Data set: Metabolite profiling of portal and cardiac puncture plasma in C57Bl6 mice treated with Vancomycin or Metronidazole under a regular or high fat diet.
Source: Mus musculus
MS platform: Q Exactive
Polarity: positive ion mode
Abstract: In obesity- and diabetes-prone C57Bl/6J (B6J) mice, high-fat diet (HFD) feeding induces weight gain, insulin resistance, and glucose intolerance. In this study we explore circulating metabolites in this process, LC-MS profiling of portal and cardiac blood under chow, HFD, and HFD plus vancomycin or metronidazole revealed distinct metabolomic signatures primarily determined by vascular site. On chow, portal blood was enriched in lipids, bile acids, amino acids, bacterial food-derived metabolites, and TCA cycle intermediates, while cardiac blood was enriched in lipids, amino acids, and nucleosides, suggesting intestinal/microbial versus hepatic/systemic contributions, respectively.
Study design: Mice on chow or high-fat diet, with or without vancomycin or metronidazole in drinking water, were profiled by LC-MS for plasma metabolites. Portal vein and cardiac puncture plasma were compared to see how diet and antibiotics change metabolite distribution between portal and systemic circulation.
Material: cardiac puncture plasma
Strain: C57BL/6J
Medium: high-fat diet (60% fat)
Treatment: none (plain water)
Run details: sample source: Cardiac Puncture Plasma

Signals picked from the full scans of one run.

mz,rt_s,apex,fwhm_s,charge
302.194,431,4.1e5,4,1
771.630,431,3.7e5,5,1
779.597,431,2.4e5,4,1
87.293,431,2.1e5,2,-
344.226,431,1.9e5,3,1
170.024,431,1.8e5,5,-
757.614,432,1.5e6,4,1
773.646,432,1.1e6,6,1
166.052,432,5.8e5,5,-
273.088,432,2.9e5,3,1
759.630,433,2.5e6,5,-
104.052,433,6.8e5,2,-
781.612,433,3.5e5,6,-
788.665,433,2.6e6,7,1
760.633,433,1.1e6,5,1
176.065,434,2.2e6,3,1
745.615,434,3.6e5,4,1
728.571,434,2.1e5,4,-
192.158,434,1.9e5,4,-
782.615,434,1.7e5,6,-
329.140,434,2.1e5,3,-
730.588,434,8.1e5,5,-
114.091,434,6.7e5,5,-
364.103,434,2.7e5,6,-
312.038,434,2.4e5,4,1
729.584,435,1.7e6,5,-
114.091,435,6.4e5,1,-
753.580,435,4.6e5,4,1
751.565,435,2.6e5,5,1
123.091,435,8.0e5,2,-
314.230,436,1.9e5,5,1
123.091,437,1.3e6,2,1
165.113,437,1.9e5,22,-
116.106,437,6.3e5,1,-
717.584,437,4.1e5,4,1
78.171,437,4.6e5,2,-
78.284,438,3.5e5,4,-
78.283,438,2.4e5,1,-
78.172,438,9.9e5,4,-
78.171,438,7.1e5,3,-
245.221,438,2.1e5,4,1
343.283,438,1.8e5,4,-
114.091,439,1.0e6,3,1
184.072,439,6.9e5,13,-
236.163,439,3.2e5,3,1
130.108,439,2.7e5,7,-
78.284,439,4.2e5,2,-
726.052,439,2.9e5,3,-
443.295,439,2.1e5,3,-
171.148,439,1.7e6,3,-
90.976,439,5.7e5,16,-
741.523,439,2.3e5,4,-
78.173,440,9.9e5,2,-
696.432,440,1.8e5,4,1
719.564,440,3.0e5,3,1
780.451,440,2.6e5,3,1
357.233,440,1.9e5,4,2
77.949,440,1.8e5,4,-
689.553,440,1.8e6,3,1
399.243,440,9.7e5,3,2
86.096,440,6.7e5,2,-
390.730,440,1.8e5,3,2
90.976,440,2.9e6,1,-
675.537,441,4.1e5,4,1
401.721,441,2.6e5,2,2
74.098,441,1.8e5,3,-
723.535,442,1.7e6,2,1
793.537,442,9.0e5,4,1
791.522,442,2.7e5,3,1
718.542,442,1.9e5,2,2
711.535,442,1.4e6,3,1
725.044,442,2.0e5,2,-
779.521,442,2.8e5,2,-
697.519,443,7.3e5,3,1
765.506,443,2.3e5,2,1
270.975,443,3.4e5,6,-
277.096,443,2.2e5,3,-
737.352,444,6.8e5,5,-
296.941,444,3.9e5,6,-
304.057,444,2.0e5,5,-
568.889,444,6.0e5,6,-
635.372,444,3.3e5,3,-
85.648,444,2.3e5,4,-
185.114,444,3.8e5,8,-
669.366,444,3.4e5,6,-
128.070,444,1.7e5,1,-
736.851,444,2.4e6,5,-
236.070,444,1.5e6,6,1
668.864,445,1.9e6,5,-
135.002,445,7.8e5,7,-
160.967,445,7.2e5,6,-
772.848,445,4.0e5,6,-
78.092,445,2.1e5,6,-
157.083,445,2.1e5,3,-
70.540,445,3.8e5,6,-
78.094,445,3.6e5,5,-
101.003,445,3.4e5,6,-
70.539,445,2.3e5,6,-
132.002,445,1.4e6,7,-
105.042,445,6.6e5,7,-
199.989,445,2.9e5,6,-
202.179,445,8.5e5,4,1
703.359,445,7.6e5,4,-
600.878,445,5.2e5,4,-
737.853,445,3.2e5,5,-
669.866,445,2.7e5,2,-
500.902,446,7.2e5,6,-
259.073,446,2.5e5,2,-
159.966,446,1.8e6,6,-
771.345,446,7.0e5,5,-
631.445,446,1.8e5,2,-
90.979,447,7.9e5,3,-
226.932,447,5.7e5,6,-
90.973,447,7.5e5,3,-
158.958,447,4.7e5,2,-
158.971,447,3.9e5,2,-
90.971,447,3.0e5,1,-
698.427,447,2.0e5,4,-
90.980,447,3.8e5,4,-
630.442,448,4.3e5,5,-
216.921,448,2.7e5,2,-
104.106,448,1.5e6,3,-
321.085,448,2.3e5,2,-
343.067,448,2.1e5,2,-
173.077,449,7.3e5,6,-
217.103,449,5.9e5,6,-
299.104,449,5.2e5,3,-
261.129,449,2.6e5,5,-
725.550,449,2.2e5,3,-
118.085,449,5.6e5,1,-
608.461,449,2.2e5,4,-
140.999,449,2.2e5,3,-
628.426,449,2.0e5,2,-
145.108,450,1.2e6,3,1
118.122,450,4.8e5,3,-
72.080,450,7.7e5,1,-
126.136,450,5.5e5,1,-
423.734,451,2.0e5,3,2
130.086,451,5.6e5,3,-
433.997,451,5.1e5,3,1
501.984,451,3.7e5,3,1
379.246,451,2.7e5,4,2
606.445,451,1.9e5,4,1
569.970,451,1.8e5,3,-
366.009,452,5.3e5,3,1
261.142,452,3.0e5,4,1
421.256,452,9.2e5,5,2
222.147,452,4.9e5,3,1
437.083,452,2.5e5,3,1
505.070,452,1.8e5,3,-
230.036,452,1.4e6,4,1
369.096,452,1.1e6,3,1
301.109,452,8.9e5,2,1
580.429,453,1.0e6,3,1
602.411,453,5.3e5,3,1
758.562,453,3.2e5,6,-
440.169,453,2.5e5,2,1
171.148,453,1.2e6,11,-
141.065,453,3.7e5,3,-
174.123,453,3.5e5,3,1
448.219,453,2.2e5,3,1
119.083,453,1.9e5,3,-
130.085,453,9.4e5,5,-
306.073,453,8.7e5,4,1
377.146,453,5.9e5,3,1
125.129,453,5.0e5,3,-
572.367,453,4.7e5,3,1
238.086,453,4.7e5,3,1
309.159,453,4.4e5,3,1
142.085,453,4.0e5,11,-
786.593,453,2.5e5,5,1
550.384,454,3.9e5,3,1
120.090,454,2.0e5,4,-
592.330,454,2.8e5,5,1
143.153,454,3.8e5,14,-
148.096,454,8.8e5,6,-
151.096,454,2.9e5,11,-
600.396,454,1.8e5,3,1
139.122,455,2.1e5,16,1
578.414,455,3.6e5,3,1
590.317,455,2.8e6,4,1
658.304,455,5.0e5,4,1
146.979,455,2.7e5,15,-
118.122,455,1.1e6,2,1
380.187,457,2.5e6,4,1
402.169,457,7.7e5,4,-
470.157,457,2.8e5,4,1
260.184,457,7.0e5,3,1
574.380,457,7.9e5,3,1
548.370,457,4.1e5,4,1
88.112,457,2.6e5,4,-
132.101,457,1.7e6,5,1
614.335,457,5.2e5,3,1
195.002,457,2.5e5,3,-
173.020,458,4.5e5,4,-
130.122,458,3.6e5,4,-
400.107,458,2.4e5,4,-
239.147,458,1.9e5,11,-
634.304,458,4.4e5,3,1
164.929,458,6.1e5,3,-
195.122,459,4.4e5,11,-
144.065,459,2.7e5,4,-
206.039,459,1.8e5,2,-
145.169,459,1.7e5,14,-
162.075,459,2.4e6,3,1
142.947,459,1.0e6,3,-
144.981,459,4.7e5,14,-
128.106,459,2.7e5,4,-
612.319,459,2.1e5,2,1
560.364,459,2.0e5,3,1
242.924,459,8.8e5,2,-
245.074,459,5.2e5,43,-
572.366,459,3.5e5,3,1
590.354,459,2.9e5,3,1
401.259,459,2.4e5,3,2
396.161,459,2.2e5,2,-
248.889,459,1.7e5,2,-
106.950,460,5.7e5,1,-
180.903,460,5.6e5,2,-
443.269,460,3.3e5,3,2
174.937,460,3.3e5,2,-
650.278,460,2.1e5,2,-
158.921,460,6.2e5,2,-
103.130,460,2.9e5,15,-
173.200,460,2.3e5,15,1
628.293,460,2.1e5,2,1
222.012,460,1.7e5,1,-
538.384,460,1.9e6,3,1
550.384,460,1.4e6,3,1
196.877,460,8.7e5,2,-
189.051,460,3.8e5,3,-
258.897,461,1.6e6,2,1
480.342,461,2.4e5,4,1
237.986,461,1.7e5,2,-
576.338,461,6.2e5,3,1
588.338,461,5.2e5,3,1
233.077,461,3.6e5,8,-
342.858,461,3.3e5,3,-
280.837,461,3.0e5,2,-
174.895,461,1.6e6,5,-
123.927,461,5.3e5,1,-
426.819,461,4.1e5,3,-
510.780,461,3.4e5,2,-
644.268,461,3.0e5,3,1
364.798,461,2.1e5,3,-
277.103,461,1.9e5,4,-
214.849,461,4.5e5,4,-
192.909,461,4.3e5,5,-
464.199,461,3.3e5,4,1
453.734,461,3.0e5,3,2
594.740,461,1.8e5,2,-
296.811,462,4.6e5,3,-
212.850,462,2.2e6,4,-
358.832,462,1.6e6,4,1
610.713,462,4.9e5,3,-
176.893,462,2.9e5,4,-
612.711,462,2.7e5,3,-
696.671,462,2.1e5,3,-
526.754,462,1.1e6,3,1
294.841,462,7.4e5,3,-
796.606,462,2.2e5,2,-
774.210,462,2.0e5,3,1
542.728,462,2.8e6,3,1
374.806,462,2.1e6,3,1
460.765,462,1.4e6,3,1
442.793,462,1.4e6,4,1
626.687,462,7.7e5,3,-
712.646,462,4.1e5,3,-
79.989,462,3.9e5,2,-
380.771,462,3.5e5,4,-
694.673,462,3.4e5,3,-
546.723,462,2.3e5,3,-
166.950,462,2.1e5,3,-
628.686,463,5.3e5,3,-
586.324,463,3.8e5,3,1
794.608,463,3.0e5,2,-
778.633,463,2.5e5,3,-
252.044,463,9.2e5,5,-
690.250,463,7.3e5,3,1
710.647,463,4.7e5,3,-
210.881,463,3.3e5,4,-
124.928,463,2.6e5,3,-
798.229,463,2.2e5,3,-
642.251,464,1.4e6,3,1
560.289,464,5.9e5,1,1
714.269,464,5.8e5,3,1
126.920,464,3.9e5,3,-
71.808,464,2.0e5,3,-
459.770,464,2.0e5,3,-
730.243,464,1.9e6,3,1
726.212,464,4.4e5,2,1
207.205,464,2.5e5,8,-
609.292,464,2.0e5,2,-
86.096,464,1.4e6,4,1
630.309,464,1.2e6,4,1
254.159,464,2.2e5,3,-
506.359,464,2.2e5,1,-
618.252,464,7.1e5,4,1
548.369,464,5.6e5,4,1
750.210,464,2.8e5,3,-
702.212,464,2.5e5,3,-
363.897,465,4.1e5,3,-
130.122,465,2.6e5,5,-
281.935,465,1.7e5,3,-
666.252,465,8.4e5,3,1
131.090,465,3.4e5,4,-
537.295,465,1.7e5,2,-
728.228,465,2.6e5,3,-
556.276,465,2.1e5,4,-
719.334,465,2.0e5,2,-
247.127,465,2.0e5,3,-
734.237,465,1.9e5,2,-
584.307,465,7.0e5,4,1
279.936,465,4.6e5,3,-
184.072,465,4.1e5,6,-
650.278,465,4.1e5,4,1
330.109,465,3.2e5,3,-
645.270,465,2.9e5,3,-
261.926,465,2.6e5,2,-
347.923,466,3.2e5,3,-
223.971,466,4.1e5,3,-
566.317,466,1.6e6,3,1
644.268,466,7.8e5,3,-
207.997,466,2.8e5,3,-
158.921,466,2.5e5,5,-
180.002,466,1.8e6,3,-
104.070,466,5.3e5,4,-
263.963,466,2.7e5,4,-
84.044,466,2.6e5,3,-
331.950,466,1.7e5,2,-
102.054,467,1.7e6,2,1
130.049,467,4.9e5,4,-
628.293,467,6.5e5,3,1
242.924,467,1.8e5,3,-
548.308,467,1.6e6,3,1
106.049,467,5.7e5,1,-
164.028,467,4.3e5,3,-
532.277,467,2.4e5,3,1
130.586,467,1.8e5,2,-
81.017,468,2.6e5,17,-
139.122,468,2.3e5,5,-
103.130,468,2.1e5,6,-
146.979,468,1.8e5,3,-
580.275,468,1.7e5,2,-
532.335,468,4.2e5,3,-
282.118,468,3.0e5,2,-
316.209,468,1.8e5,3,-
100.075,468,1.7e5,5,-
150.112,468,4.0e5,2,-
495.324,468,3.1e5,4,-
626.278,469,4.8e5,3,1
181.961,469,4.5e5,4,-
146.979,469,1.9e5,1,-
130.086,469,4.8e5,3,-
86.096,469,1.0e6,4,-
165.987,469,7.3e5,5,-
610.304,469,2.6e5,3,1
602.279,469,6.6e5,7,-
502.325,470,2.7e5,4,-
246.168,470,8.3e5,4,1
510.389,470,6.1e5,4,1
130.082,470,2.6e5,4,-
128.106,470,2.1e5,3,-
603.282,470,2.2e5,3,-
88.039,470,5.7e5,3,-
778.480,470,2.0e5,4,-
124.333,470,1.9e5,4,-
497.302,471,4.8e5,2,-
318.189,471,1.8e5,1,-
508.337,471,6.5e5,4,1
661.313,471,1.8e5,2,-
479.328,471,2.0e5,4,-
124.082,472,8.9e5,5,-
150.013,472,5.1e5,5,-
465.283,472,4.2e5,5,2
478.326,472,3.3e5,5,-
599.435,472,2.5e5,4,-
540.362,472,6.4e5,3,-
777.980,472,1.9e5,4,-
556.275,472,1.8e5,4,-
765.979,472,3.5e5,2,2
116.106,472,1.9e5,4,-
587.308,472,1.9e5,5,-
541.366,473,2.0e5,3,-
586.305,473,6.8e5,8,-
540.303,473,1.7e5,3,-
245.148,473,2.8e5,4,-
508.373,473,1.3e6,3,1
120.101,474,1.5e6,3,1
90.976,474,4.7e5,6,-
134.018,474,3.8e5,1,-
482.321,476,1.7e6,4,1
532.277,476,1.5e6,4,1
516.303,476,1.1e6,4,1
520.277,476,5.5e5,3,1
645.320,476,2.5e5,4,1
630.349,476,2.3e5,4,-
504.303,477,4.2e5,4,1
629.346,477,7.1e5,4,-
522.353,477,3.5e5,6,-
